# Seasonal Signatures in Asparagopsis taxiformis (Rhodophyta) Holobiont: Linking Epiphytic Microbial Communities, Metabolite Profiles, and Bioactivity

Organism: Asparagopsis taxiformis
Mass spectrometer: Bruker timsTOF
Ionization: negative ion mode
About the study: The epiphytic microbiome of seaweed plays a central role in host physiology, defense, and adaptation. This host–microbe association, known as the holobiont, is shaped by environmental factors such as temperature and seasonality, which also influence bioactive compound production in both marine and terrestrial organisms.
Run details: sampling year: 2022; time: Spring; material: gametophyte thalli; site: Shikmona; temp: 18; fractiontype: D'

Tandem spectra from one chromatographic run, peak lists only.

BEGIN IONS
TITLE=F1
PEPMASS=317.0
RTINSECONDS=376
150.1 100
END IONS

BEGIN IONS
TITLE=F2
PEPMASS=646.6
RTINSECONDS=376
126.9 100
514.1 26
230.9 25
END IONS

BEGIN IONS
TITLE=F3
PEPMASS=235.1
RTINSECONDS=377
235.1 100
217.1 51
END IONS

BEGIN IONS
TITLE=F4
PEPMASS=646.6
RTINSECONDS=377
126.9 100
281.0 29
END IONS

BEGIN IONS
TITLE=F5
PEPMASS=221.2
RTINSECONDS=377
182.9 100
END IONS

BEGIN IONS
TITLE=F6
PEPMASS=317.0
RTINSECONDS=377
316.7 100
END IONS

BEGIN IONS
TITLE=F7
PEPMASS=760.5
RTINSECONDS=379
462.7 100
460.8 72
461.8 36
459.8 22
458.8 14
330.8 14
312.8 13
760.5 12
464.8 11
680.6 11
126.9 10
678.6 8
463.8 7
332.8 7
END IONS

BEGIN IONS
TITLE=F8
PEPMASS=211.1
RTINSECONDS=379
126.9 100
END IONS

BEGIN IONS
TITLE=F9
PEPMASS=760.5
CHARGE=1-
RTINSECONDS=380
460.8 100
462.7 92
461.8 38
464.7 23
458.8 18
463.8 17
760.5 15
126.9 14
312.8 13
330.8 13
678.6 12
459.8 12
328.8 11
758.5 11
END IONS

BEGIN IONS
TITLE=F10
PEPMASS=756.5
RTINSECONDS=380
460.8 100
458.8 54
459.8 35
462.7 31
461.7 21
457.8 18
312.8 14
328.9 14
126.9 13
330.8 12
204.9 11
276.8 10
756.5 10
328.8 10
END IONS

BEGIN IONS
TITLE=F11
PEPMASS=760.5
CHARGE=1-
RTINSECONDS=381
462.7 100
460.8 94
461.8 34
760.5 21
459.8 16
126.9 15
463.8 15
464.7 15
458.8 14
680.6 13
206.9 11
330.8 11
312.8 10
678.6 9
END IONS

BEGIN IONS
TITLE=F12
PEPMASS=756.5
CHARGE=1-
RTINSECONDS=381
460.8 100
459.8 44
458.8 43
126.9 35
462.7 21
756.5 21
204.9 18
676.6 16
328.8 13
276.8 12
457.8 12
461.8 11
310.8 11
330.8 10
END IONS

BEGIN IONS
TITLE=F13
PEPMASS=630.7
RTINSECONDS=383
558.7 100
116.9 54
630.7 45
126.9 41
556.7 35
560.7 35
628.7 28
459.2 23
END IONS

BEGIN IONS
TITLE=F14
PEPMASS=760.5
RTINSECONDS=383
460.7 100
462.7 98
464.7 23
461.8 20
458.8 15
330.8 15
328.8 13
126.9 13
459.8 13
760.5 12
758.5 10
678.6 9
463.8 9
311.8 8
END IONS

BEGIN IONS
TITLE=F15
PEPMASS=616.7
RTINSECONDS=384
126.9 100
616.7 80
115.0 36
114.9 32
END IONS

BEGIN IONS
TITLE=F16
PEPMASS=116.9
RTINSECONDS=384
100.9 100
116.9 95
END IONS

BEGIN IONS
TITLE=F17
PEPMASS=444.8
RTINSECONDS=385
126.9 100
365.2 61
END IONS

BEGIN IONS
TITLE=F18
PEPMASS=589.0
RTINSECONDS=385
126.9 100
END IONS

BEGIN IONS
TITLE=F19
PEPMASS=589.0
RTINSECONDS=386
126.9 100
END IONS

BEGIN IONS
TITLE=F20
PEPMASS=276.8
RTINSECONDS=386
233.2 100
276.8 76
126.9 59
277.2 53
END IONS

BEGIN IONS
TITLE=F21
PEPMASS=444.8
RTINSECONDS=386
126.9 100
END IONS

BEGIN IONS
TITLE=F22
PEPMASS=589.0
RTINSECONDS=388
126.9 100
115.0 4
END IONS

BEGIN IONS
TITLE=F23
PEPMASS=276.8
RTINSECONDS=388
233.2 100
277.2 55
205.2 25
277.2 22
126.9 18
END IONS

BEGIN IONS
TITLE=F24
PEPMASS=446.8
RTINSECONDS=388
126.9 100
END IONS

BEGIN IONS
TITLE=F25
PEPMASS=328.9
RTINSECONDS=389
288.9 100
END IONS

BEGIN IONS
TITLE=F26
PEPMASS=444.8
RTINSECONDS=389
365.2 100
END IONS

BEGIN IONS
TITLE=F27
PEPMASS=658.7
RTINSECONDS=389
126.9 100
658.7 27
116.9 24
588.7 19
586.7 17
656.7 10
252.0 8
585.7 8
END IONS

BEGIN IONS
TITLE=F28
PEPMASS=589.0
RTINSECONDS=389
126.9 100
END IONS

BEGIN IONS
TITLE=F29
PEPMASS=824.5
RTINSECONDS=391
606.7 100
604.7 91
126.9 75
605.7 55
608.7 51
312.8 28
292.8 24
314.8 23
314.8 19
603.8 19
290.8 18
607.7 17
END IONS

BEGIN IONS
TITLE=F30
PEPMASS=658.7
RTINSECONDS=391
126.9 100
586.7 30
656.7 30
658.7 20
588.7 20
116.9 14
470.7 13
114.0 13
584.7 10
END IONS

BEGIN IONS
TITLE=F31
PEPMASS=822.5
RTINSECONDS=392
604.7 100
126.9 70
606.7 69
312.8 43
603.7 39
605.7 38
602.7 30
311.8 23
822.5 21
608.7 18
310.8 18
290.8 16
296.7 14
313.8 12
END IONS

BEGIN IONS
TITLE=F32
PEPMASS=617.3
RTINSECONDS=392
126.9 100
320.8 48
413.1 41
363.8 40
END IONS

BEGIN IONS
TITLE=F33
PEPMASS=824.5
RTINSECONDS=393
606.7 100
604.7 77
126.9 69
292.8 34
605.7 31
824.5 30
608.7 22
607.7 19
312.8 16
290.8 16
314.8 16
603.7 14
602.7 9
657.6 8
END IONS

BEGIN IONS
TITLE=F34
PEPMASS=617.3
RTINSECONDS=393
126.9 100
115.0 33
END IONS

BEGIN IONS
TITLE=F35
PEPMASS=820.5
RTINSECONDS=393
604.7 100
126.9 54
606.7 34
603.7 29
602.7 28
310.8 20
820.5 19
290.8 16
605.7 13
292.8 11
476.7 10
601.7 9
578.6 8
END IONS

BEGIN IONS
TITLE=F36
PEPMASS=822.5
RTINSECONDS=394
606.7 100
604.7 96
126.9 52
602.7 35
603.7 32
605.7 29
822.5 18
290.8 14
292.8 13
607.7 12
820.5 12
277.2 10
312.8 9
276.8 7
END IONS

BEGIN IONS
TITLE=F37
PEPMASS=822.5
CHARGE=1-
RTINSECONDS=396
604.7 100
606.7 64
605.7 33
126.9 32
312.8 24
290.8 23
603.7 21
602.7 18
822.5 16
292.8 11
310.8 9
607.7 9
314.8 8
277.2 6
END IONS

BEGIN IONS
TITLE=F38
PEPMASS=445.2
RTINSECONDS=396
126.9 100
383.2 75
331.1 62
356.2 61
END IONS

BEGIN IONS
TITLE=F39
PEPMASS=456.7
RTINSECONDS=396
126.9 100
350.9 66
END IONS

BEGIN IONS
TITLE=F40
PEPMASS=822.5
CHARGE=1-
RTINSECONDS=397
604.7 100
606.7 62
126.9 48
603.7 31
602.7 24
605.7 22
312.8 14
290.8 14
292.8 12
822.5 11
608.7 8
310.8 7
820.5 4
607.7 4
END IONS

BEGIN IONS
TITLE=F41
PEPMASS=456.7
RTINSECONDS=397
126.9 100
END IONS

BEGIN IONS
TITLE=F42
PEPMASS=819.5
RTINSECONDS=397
604.7 100
602.7 63
603.7 63
126.9 61
601.7 35
605.7 20
310.8 19
290.8 18
312.8 9
819.5 9
277.2 9
311.8 7
606.7 7
309.8 5
END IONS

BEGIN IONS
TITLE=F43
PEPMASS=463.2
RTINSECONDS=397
126.9 100
445.2 21
113.0 20
327.2 19
371.0 18
END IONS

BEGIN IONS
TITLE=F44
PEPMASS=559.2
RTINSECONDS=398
559.2 100
126.9 21
486.2 19
487.2 10
521.2 7
230.9 6
END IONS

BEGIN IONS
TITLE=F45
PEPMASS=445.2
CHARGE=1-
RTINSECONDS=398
126.9 100
339.2 81
179.0 63
END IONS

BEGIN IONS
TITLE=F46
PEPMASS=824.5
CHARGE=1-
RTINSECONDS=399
606.7 100
604.7 55
126.9 45
605.7 29
608.7 25
824.5 14
292.8 13
314.8 12
607.7 12
312.8 12
290.8 12
822.5 8
602.7 6
603.7 6
END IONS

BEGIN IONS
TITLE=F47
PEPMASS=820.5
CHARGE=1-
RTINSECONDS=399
604.7 100
602.7 57
126.9 46
606.7 42
603.7 33
605.7 21
312.8 20
820.5 15
290.8 15
292.8 14
310.8 13
601.7 9
311.8 7
309.8 4
END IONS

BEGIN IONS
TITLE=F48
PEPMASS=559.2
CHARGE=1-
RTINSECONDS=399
559.2 100
487.2 19
126.9 12
486.2 9
559.5 4
END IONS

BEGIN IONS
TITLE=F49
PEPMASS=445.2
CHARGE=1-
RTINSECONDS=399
126.9 100
427.2 51
339.2 48
192.5 46
356.2 37
445.2 33
END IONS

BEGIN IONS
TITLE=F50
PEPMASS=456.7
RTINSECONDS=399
212.9 100
214.9 100
END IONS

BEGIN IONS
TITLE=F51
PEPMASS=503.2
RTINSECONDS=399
425.2 100
407.2 99
365.2 57
126.9 52
379.2 46
363.2 38
405.6 32
408.2 32
443.1 32
381.2 30
200.9 29
247.2 28
348.2 28
349.2 28
END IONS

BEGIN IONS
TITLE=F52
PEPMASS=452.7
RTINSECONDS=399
179.0 100
126.9 49
116.9 45
END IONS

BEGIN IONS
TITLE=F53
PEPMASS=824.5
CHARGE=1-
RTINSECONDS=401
606.7 100
604.7 74
126.9 44
605.7 32
608.7 26
292.8 19
607.7 16
290.8 15
312.8 14
314.8 13
824.5 12
603.7 10
822.5 9
602.7 8
END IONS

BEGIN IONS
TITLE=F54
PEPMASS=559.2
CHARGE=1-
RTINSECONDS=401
559.2 100
126.9 13
487.2 8
286.9 4
487.2 4
486.2 4
END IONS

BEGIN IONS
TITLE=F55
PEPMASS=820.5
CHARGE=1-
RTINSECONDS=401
604.7 100
126.9 42
602.7 39
603.7 39
606.7 29
290.8 20
312.8 15
601.7 15
605.7 15
310.8 13
292.8 13
820.5 11
309.8 6
476.7 4
END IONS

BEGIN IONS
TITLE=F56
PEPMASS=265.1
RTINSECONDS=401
265.1 100
205.2 28
END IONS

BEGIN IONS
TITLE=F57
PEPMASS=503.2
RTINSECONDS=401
126.9 100
425.2 75
407.2 53
365.2 26
END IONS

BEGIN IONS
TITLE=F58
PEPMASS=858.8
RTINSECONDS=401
126.9 100
END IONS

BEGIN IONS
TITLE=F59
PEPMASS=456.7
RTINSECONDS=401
126.9 100
160.8 50
END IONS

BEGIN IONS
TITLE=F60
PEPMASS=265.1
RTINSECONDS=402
265.1 100
END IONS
